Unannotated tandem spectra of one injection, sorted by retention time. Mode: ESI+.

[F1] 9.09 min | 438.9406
strong (>30%): 161.121
medium (5-30%): 162.078 279.169 303.106 421.246 422.217
weak (<5%): 275.163 280.129 285.186 359.175 377.335 392.155 393.258 403.177 405.051 420.137 420.397 437.209

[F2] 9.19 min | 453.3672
strong (>30%): 175.106 311.239 434.225 436.236
medium (5-30%): 176.057 229.192 238.048 312.233 435.247 437.257
weak (<5%): 279.245 285.126 313.226 391.213 392.209 407.150 408.102 418.167

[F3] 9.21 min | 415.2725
strong (>30%): 119.106 295.046
medium (5-30%): 120.123 127.052 133.099 259.018 277.085 279.135 396.196 397.178 398.192
weak (<5%): 144.982 247.138 274.190 368.033 379.194 381.211 395.296

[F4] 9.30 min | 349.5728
strong (>30%): 331.162
medium (5-30%): 189.098 247.129 332.160
weak (<5%): 190.044 201.141 333.195

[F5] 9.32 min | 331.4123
strong (>30%): 189.077
medium (5-30%): 159.099 161.064 171.124 173.167 190.091 191.133 201.082 219.110 229.084 247.105
weak (<5%): 105.041 133.156 183.127 187.073 202.104 211.114 313.184

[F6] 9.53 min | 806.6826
strong (>30%): 742.321 743.281
medium (5-30%): 768.305 786.258 787.303
weak (<5%): 525.276 769.299 788.252 789.186

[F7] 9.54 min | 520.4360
strong (>30%): 184.038 502.277
medium (5-30%): 185.094 380.311 477.147 501.225 503.231 504.200
weak (<5%): 298.272 449.022 459.194 460.145 461.138 462.036 478.032 484.433 494.140 503.426

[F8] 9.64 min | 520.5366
strong (>30%): 502.296
medium (5-30%): 184.054 503.294
weak (<5%): 504.284

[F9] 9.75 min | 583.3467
strong (>30%): 541.049 542.071 565.013
medium (5-30%): 523.057 543.029 565.967
weak (<5%): 525.943 526.917 549.992 555.085 566.926

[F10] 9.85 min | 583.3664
strong (>30%): 541.050 542.065 565.025
medium (5-30%): 523.012 543.071 550.987 565.998 567.028
weak (<5%): 508.042 524.041 526.028 531.980 538.018 548.362 550.045 564.072

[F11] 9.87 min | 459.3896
strong (>30%): 261.195
medium (5-30%): 233.286 247.164 259.170 262.201 305.148 329.257 413.106 423.315 424.383 440.255 441.215 442.273 443.254
weak (<5%): 254.179 255.114 427.002 429.408

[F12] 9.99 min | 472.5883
strong (>30%): 454.283 455.270
medium (5-30%): 316.135
weak (<5%): 274.105 317.192 359.216 456.303

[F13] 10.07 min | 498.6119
strong (>30%): 480.366
medium (5-30%): 236.127 481.357 482.380
weak (<5%): 479.342

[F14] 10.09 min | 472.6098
strong (>30%): 454.261 455.255
medium (5-30%): 316.138 440.286 453.220 456.247
weak (<5%): 274.058 317.133 342.131 343.083 359.192 409.163 412.192 413.081 436.202

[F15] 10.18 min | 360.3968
strong (>30%): 332.217 342.155
medium (5-30%): 175.182 177.156 186.064 343.126
weak (<5%): 130.107 156.079 163.198 170.077 219.123 288.168 290.123 333.192

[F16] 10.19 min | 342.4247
strong (>30%): 213.129 288.126 289.105 300.147
medium (5-30%): 173.167 187.173 224.112 227.172 255.163 274.127 281.114 283.117 286.115 301.160 312.143 314.188 324.136 325.151

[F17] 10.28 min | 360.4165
strong (>30%): 332.212 342.171
medium (5-30%): 175.178 177.185 333.181 343.169
weak (<5%): 156.044 163.180 170.111 186.069 205.233 288.147 314.158

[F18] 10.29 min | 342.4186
strong (>30%): 213.169 288.144 300.109
medium (5-30%): 156.029 170.090 173.139 187.152 224.133 227.170 246.079 281.142 283.126 286.132 289.097 301.148 307.121 324.103 325.168

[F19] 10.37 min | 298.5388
strong (>30%): 245.220 268.320 277.225 278.259 279.206 280.134 283.240
medium (5-30%): 139.147 167.147 177.053 196.178 216.996 251.993 253.022 255.209 255.866 256.274 280.265

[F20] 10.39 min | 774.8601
strong (>30%): 416.065 742.255 743.247
medium (5-30%): 386.090 413.096 414.108 415.175 417.115 609.094 610.125 713.257 714.221 744.215 745.269 746.261 754.227 755.274 772.367

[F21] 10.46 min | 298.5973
strong (>30%): 180.084 268.428
weak (<5%): 231.263

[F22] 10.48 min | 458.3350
strong (>30%): 398.271
medium (5-30%): 275.073 399.264 413.082 416.106 439.278 440.273 441.264
weak (<5%): 400.293 405.283 411.287 417.030 421.372 423.254 430.202 434.908 438.393 442.199

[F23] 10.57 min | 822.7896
strong (>30%): 384.162 400.176 645.265 661.268 662.240
medium (5-30%): 266.080 385.161 401.229 402.248 545.232 546.237 561.232 562.237 646.224 647.247 663.253
weak (<5%): 418.156 643.251

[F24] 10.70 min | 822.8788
strong (>30%): 764.350 765.271
medium (5-30%): 661.248 662.293 663.256 766.246
weak (<5%): 400.130 561.175 563.221 599.313 603.180 604.219 736.245

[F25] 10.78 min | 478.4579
strong (>30%): 192.026 217.994 248.039 270.033 336.070 354.072 356.120 460.184
medium (5-30%): 203.987 247.011 260.004 272.007 286.017 312.047 328.090 338.142 355.063 461.243

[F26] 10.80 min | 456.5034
strong (>30%): 438.242
medium (5-30%): 231.233 439.203 441.291
weak (<5%): 215.182 232.222 276.152 287.214 292.062 294.153 326.202 344.183 382.275 420.207 421.224 440.280

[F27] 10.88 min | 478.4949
strong (>30%): 191.994 217.987 270.040 336.049 354.109 356.106 460.219
medium (5-30%): 232.052 247.019 248.051 260.037 272.023 286.055 298.072 312.021 338.125 355.047 461.333

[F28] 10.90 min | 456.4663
strong (>30%): 438.236 439.264
medium (5-30%): 231.185 292.088
weak (<5%): 229.137 232.245 294.097 396.193 414.229 420.178 421.295 440.195

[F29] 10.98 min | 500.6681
strong (>30%): 482.360 483.367
medium (5-30%): 236.139 240.991 268.995 314.105 419.207 484.327 485.264
weak (<5%): 270.010 420.368 421.218 438.099 456.153 457.246 459.162 481.379

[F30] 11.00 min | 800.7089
strong (>30%): 694.294 782.324 783.317
medium (5-30%): 244.172 262.167 539.212 695.307 700.299
weak (<5%): 278.164 451.169 521.243 523.213 639.178 701.355 781.262

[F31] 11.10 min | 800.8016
strong (>30%): 262.131 539.179 700.280 782.324
medium (5-30%): 234.128 244.129 263.107 278.098 362.205 439.167 523.259 540.185 557.203 694.277 701.306 783.316 795.515 796.436

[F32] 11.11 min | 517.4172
strong (>30%): 394.064 498.225 499.311
medium (5-30%): 217.054 244.085 257.928 315.299 349.161 378.240 405.239 427.930 444.221 456.309 457.366 470.301 480.214 486.312 500.114

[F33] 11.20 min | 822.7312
strong (>30%): 384.160 645.293 661.246 662.269 804.367
medium (5-30%): 385.146 400.136 402.212 545.162 546.219 561.178 562.232 646.257 716.221 722.229 764.306 803.330 805.369

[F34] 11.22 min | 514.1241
strong (>30%): 478.279 496.238 497.251
medium (5-30%): 292.105 342.186 450.279 460.274 461.289 468.278 479.247
weak (<5%): 175.140 266.128 274.164 304.159 310.124 314.235 469.321 486.309

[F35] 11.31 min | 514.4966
strong (>30%): 478.286 496.269
medium (5-30%): 310.148 390.039 450.245 468.296 479.272 497.291 498.253
weak (<5%): 274.126 292.067 304.139 325.074 342.072 460.214 461.191 486.242 495.171

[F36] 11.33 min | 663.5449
strong (>30%): 543.332 544.365 551.308
medium (5-30%): 481.215 545.370 549.295 552.170 553.249 583.358 603.272 607.283 608.301 621.206 643.440 645.522 646.217 646.427 652.269

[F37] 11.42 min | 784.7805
strong (>30%): 244.143 262.099
medium (5-30%): 234.118 263.116 362.161 495.153 523.230 524.250 541.144 623.289 756.296
weak (<5%): 235.085 245.146 280.139 441.257 542.109 624.234 757.333

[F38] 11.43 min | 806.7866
strong (>30%): 384.169 645.280 646.237
medium (5-30%): 266.110 385.161 402.201 545.215 546.198 647.258
weak (<5%): 267.224 284.117 386.171

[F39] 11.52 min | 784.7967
strong (>30%): 244.114 262.085 523.231
medium (5-30%): 234.125 263.095 362.147 441.194 495.159 541.180 623.188 756.199 757.324
weak (<5%): 280.173 363.183 505.315 524.069 524.286 542.112

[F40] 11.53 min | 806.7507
strong (>30%): 384.182 645.261 646.244
medium (5-30%): 266.061 385.175 402.164 545.202 546.218 647.223
weak (<5%): 284.076 386.126 547.169

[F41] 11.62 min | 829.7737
strong (>30%): 784.333 785.280
medium (5-30%): 244.120 262.137 541.190 783.859
weak (<5%): 263.104 523.241 542.220 756.300

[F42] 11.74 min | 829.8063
strong (>30%): 784.349 785.303
medium (5-30%): 244.097 262.122 541.207
weak (<5%): 263.092 523.173 540.615 542.072 756.375 783.830

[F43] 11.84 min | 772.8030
strong (>30%): 384.146 611.255 612.242 645.267
medium (5-30%): 350.181 385.141 511.239 512.267 545.197 546.267 613.232 646.293 647.279
weak (<5%): 266.125 351.208 402.179 513.243 529.296

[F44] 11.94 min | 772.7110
strong (>30%): 384.133 611.243 612.299 645.223
medium (5-30%): 266.132 350.204 351.206 385.179 511.233 512.265 545.218 613.205 646.283 647.231
weak (<5%): 368.206 402.177 546.286 753.316

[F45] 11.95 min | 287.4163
strong (>30%): 175.107 269.216
medium (5-30%): 121.123 123.159 135.100 147.108 149.165 161.121 163.204 185.140 189.135 199.119 203.153 213.165 217.149 227.137 231.209 270.199

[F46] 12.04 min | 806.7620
strong (>30%): 384.157 645.266 646.274
medium (5-30%): 385.153 545.178 546.249 647.232
weak (<5%): 266.003 284.125 386.186 402.136 547.199 787.353

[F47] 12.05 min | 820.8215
strong (>30%): 398.167 659.279 660.257
medium (5-30%): 384.147 385.128 399.176 545.141 559.241 661.231
weak (<5%): 266.068 400.083 416.222 546.238 560.175 560.361 801.307

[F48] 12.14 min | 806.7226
strong (>30%): 384.156 645.254 646.233
medium (5-30%): 266.131 385.146 545.198 546.249 647.294 804.326
weak (<5%): 267.088 386.168 402.180 563.257 787.268

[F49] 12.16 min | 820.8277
strong (>30%): 398.171 659.274 660.252
medium (5-30%): 384.147 399.146 400.231 545.177 546.204 559.199 560.160 561.214 661.160
weak (<5%): 266.010 385.142 402.217 416.154 782.299 801.348

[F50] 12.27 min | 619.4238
strong (>30%): 601.249 602.197
medium (5-30%): 485.206 603.186
weak (<5%): 437.129 486.222

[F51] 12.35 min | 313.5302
strong (>30%): 123.148 239.203 257.229
medium (5-30%): 103.126 110.152 113.117 124.159 125.127 135.155 137.164 145.185 149.138 151.192 155.104 240.027 240.192 258.198 296.884

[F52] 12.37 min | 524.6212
strong (>30%): 313.265 359.206 359.726 360.238
medium (5-30%): 314.266 331.243 358.165 360.742 361.229 387.175 389.173 479.258 481.202
weak (<5%): 239.156 357.656 358.753 405.199 461.243

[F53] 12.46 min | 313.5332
strong (>30%): 109.131 111.116 239.160 257.266
medium (5-30%): 126.902 135.145 137.093 139.158 165.183 187.090 215.100 237.184 253.309 267.075 277.181 295.116 296.324 297.055

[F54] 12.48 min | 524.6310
strong (>30%): 313.263 359.206 359.703 360.171
medium (5-30%): 283.136 285.251 314.274 327.164 331.269 357.661 358.231 360.720 361.225 479.378 480.376
weak (<5%): 239.101 387.118 508.204

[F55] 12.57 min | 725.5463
strong (>30%): 435.282 453.308
medium (5-30%): 405.304 417.322 436.302 454.297 689.402 695.303 705.968 706.590 707.181 707.550 708.371
weak (<5%): 393.289 418.294 423.352 434.915 708.003

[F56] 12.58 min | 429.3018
strong (>30%): 287.154 383.323 411.296
medium (5-30%): 241.194 269.174 285.165 288.188 303.150 305.168 327.210 341.233 365.272 384.266 387.157 393.280 394.357 412.288
weak (<5%): 410.288

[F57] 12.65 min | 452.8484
strong (>30%): 312.358
medium (5-30%): 172.219 184.231 310.380 313.362
weak (<5%): 435.277

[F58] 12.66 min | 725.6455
strong (>30%): 435.278 453.279
medium (5-30%): 417.288 436.290 452.862 454.339 695.333 706.091 706.528 707.040 707.384 708.386
weak (<5%): 251.196 405.359 406.316 423.271 694.795 696.323

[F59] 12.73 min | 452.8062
strong (>30%): 312.382
medium (5-30%): 310.386 313.367 435.256
weak (<5%): 184.169 405.279 417.286 423.285 436.295

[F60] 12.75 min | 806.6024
strong (>30%): 384.188 645.265 646.258
medium (5-30%): 266.138 385.155 545.217 546.243 647.246 725.381 726.287 787.298
weak (<5%): 386.188 402.175 435.341 547.220 551.256 563.243 707.119

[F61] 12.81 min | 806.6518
strong (>30%): 384.171 545.202 645.252 646.269
medium (5-30%): 385.144 546.179 547.212 647.234
weak (<5%): 266.091 284.128 386.183 402.174 725.188 725.504 726.345 786.408 787.202 788.395

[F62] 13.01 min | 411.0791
strong (>30%): 393.286
medium (5-30%): 173.083 175.128 191.102 213.109 215.125 265.162 267.156 394.293
weak (<5%): 201.137 227.093 231.116 249.212 269.156 321.189 323.206 391.370 392.229

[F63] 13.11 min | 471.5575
strong (>30%): 142.894 351.255 391.259
medium (5-30%): 303.199 352.264 367.259 383.222 392.305 393.266
weak (<5%): 144.972 301.001 347.282 360.253 424.248 451.208 454.343 462.522

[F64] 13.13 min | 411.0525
strong (>30%): 393.274
medium (5-30%): 173.133 191.097 215.145 227.149 239.134 249.157 267.140 269.211 283.151 309.182 323.203 327.206 363.205 365.265 375.272 391.174 394.326

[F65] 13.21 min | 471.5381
strong (>30%): 142.932 188.165 351.235 391.241 392.280 427.317 452.274 453.304
medium (5-30%): 206.257 220.042 277.122 285.205 342.182 393.169 426.360 442.267 443.220 454.463

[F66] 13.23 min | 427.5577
strong (>30%): 409.275 410.266
medium (5-30%): 285.155 303.128 325.244 381.258 391.294
weak (<5%): 237.067 266.329 267.131 283.217 302.078 311.290 339.195 384.404 392.233 408.242 411.314

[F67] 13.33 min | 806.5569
strong (>30%): 384.147 645.279 646.277
medium (5-30%): 385.162 545.204 546.238 638.415 647.233 790.511 803.532 804.007 804.515 804.975
weak (<5%): 266.115 267.212 386.154 402.223 788.456

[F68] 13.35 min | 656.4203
strong (>30%): 375.254 408.185 410.132
medium (5-30%): 347.247 349.226 360.183 406.242 407.216 411.166 424.147 524.153 552.167 619.297 636.338 637.305 638.395 639.399 654.606

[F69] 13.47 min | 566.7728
strong (>30%): 341.309 387.253 388.222
medium (5-30%): 342.312 387.744 388.712 389.213
weak (<5%): 254.168 359.080 385.735 415.200 489.226 507.215 509.148

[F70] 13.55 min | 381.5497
strong (>30%): 253.209 254.100 279.210 282.116 296.365 363.263 364.428
medium (5-30%): 198.990 209.084 229.053 254.239 255.178 267.209 270.272 279.865 323.209 337.147
weak (<5%): 341.049

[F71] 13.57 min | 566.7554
strong (>30%): 341.317 387.244 387.735 388.206
medium (5-30%): 342.272 388.733 389.196 415.316 507.263
weak (<5%): 267.085 342.412 359.327 360.257 385.766 386.206 417.107 509.244 551.375

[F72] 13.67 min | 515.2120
strong (>30%): 435.327 496.236 497.261
medium (5-30%): 257.325 297.226 301.178 351.998 378.016 390.004 392.001 395.296 433.340 436.331 460.172 461.190 478.238 495.256 513.313

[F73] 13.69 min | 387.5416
strong (>30%): 341.291 368.135
medium (5-30%): 175.163 204.209 240.983 254.078 342.302 369.181 370.223
weak (<5%): 109.145 197.062 211.937 232.966 243.002 260.147 266.149 267.173 345.148

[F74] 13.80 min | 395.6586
strong (>30%): 269.208 293.185 311.186 377.308
medium (5-30%): 125.085 185.106 241.110 251.152 253.165 265.185 271.136 294.193 307.146 312.187 325.207 326.239 335.233 378.374

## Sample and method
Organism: Fungi
Acquired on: amaZon X
Study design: Crude extracts of many fungal strains isolated from plant root endosphere were profiled by UPLC-ESI-MS/MS for chemotaxonomy. Each run is a different strain in pure culture.
Preparation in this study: Crude extracts of fungal strains in pure culture analysed by UPLC-ESI-MS/MS on an amaZon X ion trap.
This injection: material: crude extract of pure fungal culture; setting: root endosphere isolate; method: UPLC-ESI-MS/MS, amaZon X
Title: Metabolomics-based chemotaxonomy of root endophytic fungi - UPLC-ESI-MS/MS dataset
